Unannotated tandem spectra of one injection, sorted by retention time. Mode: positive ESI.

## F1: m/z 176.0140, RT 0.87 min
97.0054/26  106.9908/30  114.0991/29  115.0359/34  125.0029/17  138.9675/22  144.9798/29  150.0116/30  153.0000/25  153.0226/34  156.9640/20  158.0107/34  158.9711/16  163.0421/49  176.0144/100

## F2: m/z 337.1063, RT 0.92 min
107.0896/9  111.0816/7  140.9615/6  141.0190/5  147.9724/4  155.1434/5  156.0369/4  180.9955/6  182.0324/6  195.0370/7  197.0972/7  213.0137/5  221.0002/6  231.0153/6  247.0670/11  249.0867/7  253.0352/5  254.0018/7  269.8484/4  281.0829/4  294.9179/11  295.1553/5  314.8137/8  328.9686/7  332.9031/4  335.0399/4  335.1269/7  337.1065/100

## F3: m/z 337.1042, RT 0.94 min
85.0329/8  87.0814/8  131.0524/12  174.0519/10  206.9837/7  220.0598/10  221.1941/9  227.9652/11  229.0040/11  296.9009/9  306.9559/5  312.9332/16  314.8629/7  316.0423/5  320.9652/5  330.9228/6  337.1046/100

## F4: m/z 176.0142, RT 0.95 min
106.9904/46  111.0120/100  124.9867/86  132.0076/46  150.0126/84  156.9652/100  162.0043/51  176.0170/65

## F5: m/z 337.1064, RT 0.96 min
121.0311/11  157.0333/13  159.1028/11  163.1697/8  167.0736/9  176.9725/9  183.0461/9  199.0033/7  203.1566/7  203.1778/7  217.9855/5  221.1909/5  245.0669/5  258.0631/11  262.8861/10  272.0681/11  277.9117/7  279.9933/8  293.0798/9  296.9100/9  307.0674/5  310.7612/8  312.9361/8  314.9248/9  335.0657/8  337.1071/100

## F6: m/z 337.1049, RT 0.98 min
137.0232/4  142.9857/6  167.0674/7  168.9919/4  191.1037/6  203.0523/4  221.0027/4  238.9162/8  259.0099/5  273.0704/3  276.9509/9  284.0273/5  292.8601/4  296.9030/5  301.1067/4  308.9777/6  313.9361/4  314.9226/4  327.8843/5  337.1072/100

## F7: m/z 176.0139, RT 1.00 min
106.9916/40  116.9670/29  117.9309/17  119.0441/26  134.0110/44  134.9939/33  138.9515/22  140.9500/40  149.0351/28  151.9680/24  157.9992/22  158.9612/27  176.0117/100

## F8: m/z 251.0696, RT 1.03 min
132.0592/7  161.0328/6  191.9420/7  193.9667/6  198.1351/7  212.9268/13  216.9324/11  218.0790/4  222.9413/5  225.0651/7  227.0352/10  228.9793/7  229.0567/10  229.0851/8  232.0397/14  234.9540/33  244.9746/16  251.0723/100

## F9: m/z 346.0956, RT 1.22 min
94.0725/8  147.0430/9  148.0470/18  155.0694/21  169.0495/12  181.0341/8  183.0638/32  198.9615/9  199.0748/8  204.0458/8  209.0553/9  211.0255/8  213.1626/8  225.0771/100  226.0793/16  231.1027/9  239.1658/9  243.1742/11  248.0705/8  266.0886/13  267.1161/9  285.0141/10  295.0927/8  312.9321/8  331.1517/8  331.8392/9  337.0955/10  340.9830/9

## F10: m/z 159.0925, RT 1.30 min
78.9918/8  97.0100/12  106.9951/14  114.9685/6  115.0532/16  117.0691/7  124.9998/10  126.0448/10  129.0724/14  130.0683/7  131.0742/12  131.9776/13  132.0794/24  133.0839/6  135.9472/15  141.0892/9  142.0616/7  159.0942/100

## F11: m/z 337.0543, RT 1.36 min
105.0316/6  113.0352/3  119.0511/11  133.0621/4  147.0200/4  147.0460/38  151.0420/3  156.0646/8  158.0628/4  163.1199/5  173.1289/4  203.1721/3  215.0925/4  221.0439/3  229.0826/3  261.0510/3  268.9688/3  276.8987/3  287.0374/4  288.1112/6  291.0745/3  300.0325/4  300.9428/3  319.0590/3  320.0543/3  320.1039/3  322.0477/4  337.0535/100

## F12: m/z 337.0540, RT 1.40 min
91.0537/3  119.0514/6  122.0320/2  139.0402/3  141.0904/3  142.0582/2  147.0448/43  148.0553/4  159.0970/2  159.1164/4  162.1417/3  187.0792/3  191.9373/3  197.0591/3  228.1759/3  242.1393/3  266.0296/3  269.0510/3  296.0804/4  296.9572/3  301.0078/3  303.0352/3  312.9076/3  314.9238/3  317.0731/3  317.8617/4  322.0938/2  337.0539/100

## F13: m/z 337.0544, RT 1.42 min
105.0345/10  130.0556/12  140.0692/12  147.0459/67  148.0596/12  160.1427/15  178.0566/13  201.0573/12  203.1037/9  210.9662/12  216.0091/11  221.9907/8  224.9849/9  248.0270/11  249.0462/9  253.1378/11  273.0744/10  280.1225/14  304.0482/10  305.0911/15  312.9099/11  312.9417/14  319.0649/9  335.0984/9  335.1344/10  335.1973/18  335.2305/10  337.0520/100

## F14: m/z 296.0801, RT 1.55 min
110.9754/3  112.9925/5  116.9869/4  155.0009/4  163.0393/100  164.0403/7  170.9973/3  185.0161/3  189.0070/3  200.0375/3  201.0095/6  203.0229/4  219.0154/12  221.0372/3  237.0258/12  255.0179/6  255.0535/8  264.0618/15  273.0261/12  273.0638/100  274.0641/13  282.0674/6  285.0728/9  287.0445/4  291.0362/15  293.0461/4

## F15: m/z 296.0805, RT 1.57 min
105.0339/19  119.0493/3  163.0391/100  164.0435/13  170.0200/4  182.9962/6  200.0351/3  203.0249/5  219.0226/8  221.0429/6  237.0076/4  237.0349/5  255.0169/3  255.0530/4  256.0482/4  264.0582/9  273.0627/82  274.0635/6  282.0707/7  285.0793/3  291.0048/4  291.0396/8

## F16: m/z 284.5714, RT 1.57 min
147.0416/8  156.0571/6  158.9978/6  160.0402/9  161.0021/8  163.0403/100  164.0443/11  173.0928/6  179.0228/7  179.0536/6  181.0627/8  192.9781/6  200.9882/10  208.0387/6  219.0139/11  220.0202/7  221.0370/6  225.0228/7  227.0321/8  237.0301/8  262.0150/6  267.0820/6  272.9402/7  273.0648/79  273.1185/6  279.0141/7  282.0664/17  282.6867/7

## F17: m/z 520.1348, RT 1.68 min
85.0294/5  178.0270/4  193.0500/100  194.0556/9  215.0316/11  331.1008/11  355.1039/33  356.1060/10  501.1578/10  520.1365/41

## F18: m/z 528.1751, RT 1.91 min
130.0529/4  133.0568/4  148.1094/4  160.0994/4  164.0640/4  173.0082/4  174.0322/4  201.0092/5  201.1255/5  207.0542/19  212.0844/4  222.0755/100  223.0819/16  229.0877/5  253.0667/4  259.0909/5  261.0718/4  263.2850/4  271.0411/4  353.0347/4  387.1394/4  449.6604/4  457.1889/4  470.0053/4  483.1517/8  511.2122/4  525.1842/6  525.9509/4

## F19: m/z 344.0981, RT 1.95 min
91.0526/10  127.0351/9  133.0537/9  134.0596/100  144.9777/12  150.9338/18  167.1077/9  177.0141/15  185.0963/10  187.0684/10  189.0606/10  189.0952/12  192.9769/11  202.0085/13  203.1801/15  205.0876/11  215.0573/11  258.0558/14  259.0948/11  262.0727/11  268.9420/12  278.0700/11  289.0766/11  290.1179/10  291.0223/9  301.0663/14  325.1193/10  344.1000/47

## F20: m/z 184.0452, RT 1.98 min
91.0572/17  92.0566/9  97.9698/7  113.9627/52  115.9803/10  130.0646/12  131.9739/21  133.9815/15  137.9695/10  141.9594/23  143.9982/11  145.0703/7  149.0454/15  154.0655/20  155.9764/14  159.8289/8  159.9669/100  161.0373/18  164.9722/7  168.0210/8  170.0400/12  172.0467/16  172.9358/7  172.9682/15  176.0400/8  177.9804/34  178.0408/10  182.0588/15

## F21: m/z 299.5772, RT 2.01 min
110.9808/8  116.9862/13  125.0578/9  127.0454/10  131.0033/19  137.0345/10  146.9993/10  150.0291/9  177.0118/17  178.0298/12  193.0485/100  201.0089/8  203.0224/9  219.0280/17  235.0013/9  245.0280/9  251.0479/7  270.0562/15  273.0331/7  279.0446/8  279.0648/11  281.0959/8  285.0281/8  288.0748/61  289.1047/9  291.0439/11  291.8604/9  293.1087/8

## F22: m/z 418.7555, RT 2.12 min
111.8958/9  114.0530/12  127.0399/9  160.0755/7  164.0093/6  173.1269/9  187.1091/8  191.1445/7  201.0865/6  203.1882/6  205.0933/8  215.0281/6  219.1350/12  231.1696/6  242.1539/11  251.1574/16  261.0660/10  267.1657/8  287.0516/6  311.1682/7  317.2336/7  323.0562/8  364.8988/8  387.1003/7  396.1469/7  416.0818/9  416.1608/17  418.7586/100

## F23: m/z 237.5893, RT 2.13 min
127.0331/29  175.0394/18  176.0441/3  186.1062/25  187.0399/9  187.1113/4  203.0712/100  204.0742/11  230.0971/42  231.1000/7

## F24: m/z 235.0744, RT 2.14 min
127.0324/39  147.0453/3  171.0489/8  175.0395/15  186.1075/25  187.0388/8  203.0714/100  204.0747/3  230.0710/4  230.0962/54

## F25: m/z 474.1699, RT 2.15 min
126.0259/7  127.0322/18  185.0985/67  186.1047/15  203.0721/15  230.0973/5  430.1801/100  431.1838/22  432.1801/5  474.1702/86

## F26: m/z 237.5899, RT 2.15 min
127.0330/33  175.0385/12  186.1066/26  187.0399/14  187.1098/4  203.0715/100  204.0749/11  230.0960/48  231.1005/4

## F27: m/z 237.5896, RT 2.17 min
87.0059/5  115.0485/4  127.0326/63  130.0720/4  131.0536/3  143.0306/3  175.0374/28  181.9328/4  186.1059/22  187.0410/8  195.0879/5  196.0562/3  198.0242/4  199.0758/3  201.1690/3  202.0385/4  203.0081/5  203.0406/6  203.0713/100  204.0733/21  205.0805/4  212.0780/5  218.9373/3  224.0959/3  227.0695/4  230.0977/22  231.0863/6  232.0970/3

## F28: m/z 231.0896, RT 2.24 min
81.0716/16  118.9999/18  133.0567/18  146.9975/16  156.0642/41  156.9815/16  158.9986/16  163.1463/15  170.9793/16  175.0389/30  176.0432/51  177.0132/17  185.0454/18  187.0429/20  188.0423/18  189.0845/20  190.0592/18  200.0334/25  200.0774/17  200.1013/37  202.0523/16  205.0603/19  209.1022/20  214.0682/18  215.0648/27  223.1044/35  229.0898/29  231.0884/100

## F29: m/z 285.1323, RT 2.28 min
159.1161/9  161.0463/6  166.0397/7  170.0628/10  185.0948/6  186.0515/9  187.0651/9  202.0490/6  216.0590/7  224.1272/6  225.2227/7  227.0631/8  243.0517/24  244.9304/8  253.0629/6  254.0498/8  256.0635/9  258.0786/18  262.9478/6  264.0599/9  264.0899/6  267.0468/6  268.0566/6  271.0463/25  273.1003/12  275.1065/7  280.0597/6  285.1328/100

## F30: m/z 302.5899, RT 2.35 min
85.0306/14  87.0433/11  97.0277/26  105.0341/100  140.0238/12  143.1374/9  145.0516/14  170.0335/18  170.9954/16  176.0362/9  177.0067/25  181.0713/11  189.0074/18  200.0495/31  209.0481/17  219.0176/34  224.1074/65  225.1010/10  234.2467/10  237.0269/15  259.0957/29  271.0557/13  279.0414/54  280.0613/46  281.0855/17  284.0957/16  298.0768/60  301.0730/19

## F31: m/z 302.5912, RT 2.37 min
105.0330/95  111.0120/18  111.0888/16  125.0605/16  127.0398/28  137.0599/17  177.0055/26  200.0477/17  213.0713/20  219.0079/22  224.1065/38  231.0541/22  237.0309/61  240.0696/18  241.0872/26  255.0361/32  259.0931/30  262.0525/23  279.0128/25  279.0436/100  280.0591/31  280.0987/19  281.0822/27  285.1208/19  290.0991/33  293.0701/22  298.0786/82  301.0682/20

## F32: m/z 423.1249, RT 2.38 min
134.0559/3  162.1367/4  164.0858/4  176.0715/100  177.0762/11  179.0487/7  187.0414/9  191.0302/6  203.0716/34  204.0755/4  229.0855/9  230.0917/3  242.1203/3  245.0836/13  247.0968/9  261.0813/7  279.0921/5

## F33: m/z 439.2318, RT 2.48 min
85.0292/8  115.0530/5  129.1023/6  166.0718/6  177.0555/8  178.0588/6  203.0542/20  203.1781/6  210.1216/6  227.1760/6  234.1267/5  242.0338/6  253.0069/5  256.1100/6  259.0962/8  268.9891/6  270.0779/6  284.0976/7  290.9035/9  308.9404/8  369.1340/7  385.1176/6  387.1074/11  406.1454/11  406.9981/6  425.1802/7  437.1078/9  439.2273/100

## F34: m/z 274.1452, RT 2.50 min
107.0845/51  121.0993/26  144.0799/40  155.0558/28  172.0764/55  174.9877/28  175.0419/27  177.0045/20  191.0313/26  195.0141/20  201.0421/25  202.0857/42  203.0263/25  203.0675/32  206.0349/24  219.0905/22  223.0531/25  224.1040/20  226.0951/42  229.0776/23  234.9503/100  239.0368/22  241.0676/22  250.0794/28  254.0797/22  256.1396/36  257.9790/33  265.0971/20

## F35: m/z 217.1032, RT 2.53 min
106.0658/6  116.0499/5  121.0644/100  122.0670/4  134.0600/98  135.0677/7  193.0601/8  209.0899/3  217.1072/5

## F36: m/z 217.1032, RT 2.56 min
105.0345/4  116.0507/5  121.0651/100  121.1005/4  122.0671/7  134.0606/77  135.0561/6  193.0617/9  217.1053/13

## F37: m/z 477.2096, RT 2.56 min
85.0316/3  97.0256/3  115.0423/6  127.0384/3  133.0510/5  137.1068/5  145.0506/4  165.1040/43  169.1026/3  183.1140/100  184.1147/11  189.0416/3  191.1433/4  209.1532/11  227.1637/12  231.1004/4  345.1670/17  474.2107/4  475.2060/4  477.2094/21

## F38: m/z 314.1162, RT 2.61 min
105.0326/27  121.0680/37  148.9767/34  149.0578/100  160.0011/37  171.0536/35  177.0050/30  185.0105/30  190.0038/43  195.1367/27  196.0802/38  201.0912/52  203.0672/30  206.0826/32  207.0613/30  211.1103/29  222.0800/27  257.1135/51  264.0834/32  273.0272/47  273.1104/29  287.0962/35  292.9015/29  294.1088/29  294.8209/37  295.0709/36  299.0229/49  309.0352/33

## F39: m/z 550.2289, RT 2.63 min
105.0346/14  191.1817/5  199.0730/4  203.1810/5  207.0663/4  219.0680/4  224.1078/100  225.1132/30  229.0784/4  242.0790/7  242.1197/71  243.1279/9  244.1431/4  339.0464/4  343.0529/5  367.1569/4  395.0673/4  404.1626/6  466.9163/4  477.2173/4  484.6847/4  511.1643/6  511.1935/7  526.9855/5  527.5020/8  529.2145/6  547.2172/4  548.1995/7

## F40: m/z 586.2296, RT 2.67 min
173.0131/7  175.0397/34  176.0394/6  179.0799/6  191.0388/7  203.0698/13  207.0644/38  208.0639/7  218.1197/29  224.1207/7  242.1247/8  243.0786/6  261.0785/28  263.0694/9  283.0856/7  303.1059/6  324.0906/7  327.1727/6  360.1444/8  380.1724/81  381.1709/14  423.0812/7  423.1238/7  425.1736/8  529.1506/8  545.1284/8  584.6569/7  586.2266/100

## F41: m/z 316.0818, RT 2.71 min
105.0469/10  148.9798/10  149.0588/53  185.0394/8  187.0244/8  198.9589/7  201.1084/9  202.0509/13  222.1238/7  229.0961/13  243.0417/7  244.0660/20  245.0652/10  255.0501/13  256.0468/8  258.0399/10  260.0514/10  266.1552/7  273.0812/7  283.0426/7  285.8424/7  286.0336/18  287.0831/8  301.0584/8  302.0482/7  306.0766/9  308.1102/7  316.0800/100

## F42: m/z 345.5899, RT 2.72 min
77.0397/12  105.0326/100  125.0641/15  135.1168/10  183.1149/21  201.0090/19  203.0010/14  212.9914/11  219.0143/42  224.1053/73  237.0280/38  243.1712/19  255.0390/17  259.1069/13  261.0316/21  262.0437/11  268.9866/14  278.9818/10  279.0385/94  282.0154/11  287.0099/24  298.0801/18  309.0005/10  310.0002/12  315.0469/22  315.0788/15  335.0653/14  341.0580/10

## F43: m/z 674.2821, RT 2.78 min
121.0688/19  167.0903/10  194.0370/11  203.0541/14  207.0689/22  208.0762/11  213.0916/100  215.0775/11  215.1120/22  245.1100/12  249.1090/14  300.1605/13  305.0886/12  306.0738/12  350.1436/10  357.1290/11  375.1516/28  388.0938/11  440.2474/11  483.1449/12  489.1072/11  492.1512/11  529.1650/11  529.2463/12  575.2634/10  627.2484/10  652.2665/17  674.2773/81

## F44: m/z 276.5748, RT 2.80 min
98.9742/9  119.0463/10  124.9929/10  143.0019/18  147.0430/17  149.0258/5  157.0404/5  158.9963/8  161.0133/19  175.0400/63  177.0076/7  179.0256/10  185.0159/11  189.0086/6  203.0210/36  207.0656/100  208.0701/13  213.0432/6  219.0576/6  221.0325/22  222.0470/36  223.0526/7  231.0542/17  234.9560/12  256.0623/57  257.0662/5  263.0478/10  265.0665/38

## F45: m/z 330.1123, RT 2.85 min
85.0272/24  175.0380/57  183.0495/12  185.0147/20  189.0092/17  195.0522/14  201.0025/14  203.0729/15  204.0589/12  219.0198/15  226.0750/19  228.0699/13  231.1027/20  234.0634/41  237.0267/40  240.9302/12  275.0421/15  287.0617/21  289.0847/32  298.0911/100  299.0901/14  305.0681/29  307.0938/99  307.2848/13  308.1007/15  316.1014/94  321.1990/12  328.1679/14

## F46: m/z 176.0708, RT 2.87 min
82.0753/5  91.0514/5  115.0448/7  117.0314/7  144.0390/6  144.9704/8  148.1278/10  156.9616/5  160.9890/12  161.0466/9  167.0209/5  176.0721/100

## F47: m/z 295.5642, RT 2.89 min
98.9743/25  116.9866/14  131.0489/37  133.0447/18  135.0868/13  147.0413/12  155.0355/10  170.9952/14  175.0429/21  177.0054/17  187.0324/20  189.0542/67  191.0208/17  201.0080/22  203.0696/19  213.0665/12  227.0708/14  231.0995/26  237.0279/22  241.0553/17  245.0813/42  246.0840/13  255.0429/15  259.0927/13  274.9407/11  284.0555/100  291.0394/11  293.0598/46

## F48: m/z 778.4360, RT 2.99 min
91.0500/2  137.0634/2  138.0622/2  143.0315/2  173.7860/2  194.1249/2  207.0668/2  212.1433/4  229.0831/2  245.1099/2  251.1421/2  266.1431/2  334.1838/4  369.1143/2  380.1249/2  439.0812/2  461.1518/2  480.2412/2  577.2858/2  662.3849/3  679.4104/2  698.3120/2  707.3943/3  750.4494/3  751.4239/2  761.4089/3  775.7894/2  778.4357/100

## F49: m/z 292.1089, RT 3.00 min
123.0354/10  142.0535/10  147.0514/12  148.8470/10  157.0725/25  159.1259/10  173.0113/10  173.1483/11  175.0494/14  201.1640/9  205.0540/8  219.1695/11  221.0414/15  242.0712/8  244.9958/7  247.0828/7  251.0706/34  252.0759/13  257.1154/8  263.0139/7  263.9248/10  267.0720/8  269.0924/12  272.0814/9  275.9749/10  280.0887/24  289.0944/7  292.1104/100

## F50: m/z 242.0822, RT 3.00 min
93.0672/73  127.0764/47  128.0617/44  131.0464/44  135.0826/51  142.9668/62  159.1206/58  161.1287/67  168.9822/62  172.9946/58  173.0150/51  173.0607/62  175.1583/40  176.0145/69  177.0430/62  189.0531/56  189.0737/53  195.1275/40  200.0177/49  202.9875/56  206.1612/51  207.1006/100  215.0640/64  221.1257/73  227.0696/49  229.0820/40  237.0286/64  238.0373/56

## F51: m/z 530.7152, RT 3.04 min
89.0221/27  97.0283/100  201.1665/19  323.1998/27  345.1421/28  363.1540/22  367.1235/19  372.1725/19  397.1692/28  409.6855/23  414.1775/25  415.1556/25  423.1754/19  425.1817/23  431.1904/21  433.1593/20  443.1761/27  444.1817/23  451.1652/48  453.1813/33  453.6900/37  462.1898/31  469.1725/26  471.1920/33  473.1801/20  487.1646/22  503.1996/26  529.1738/47

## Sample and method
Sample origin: Citrus sinensis
Mass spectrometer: maXis 4G
Preparation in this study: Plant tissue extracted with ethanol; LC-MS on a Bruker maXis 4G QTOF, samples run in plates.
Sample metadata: material: Roots; hlb disease rating: 1; strain: Hamlin; genotype: rootstock: Swingle
Dataset: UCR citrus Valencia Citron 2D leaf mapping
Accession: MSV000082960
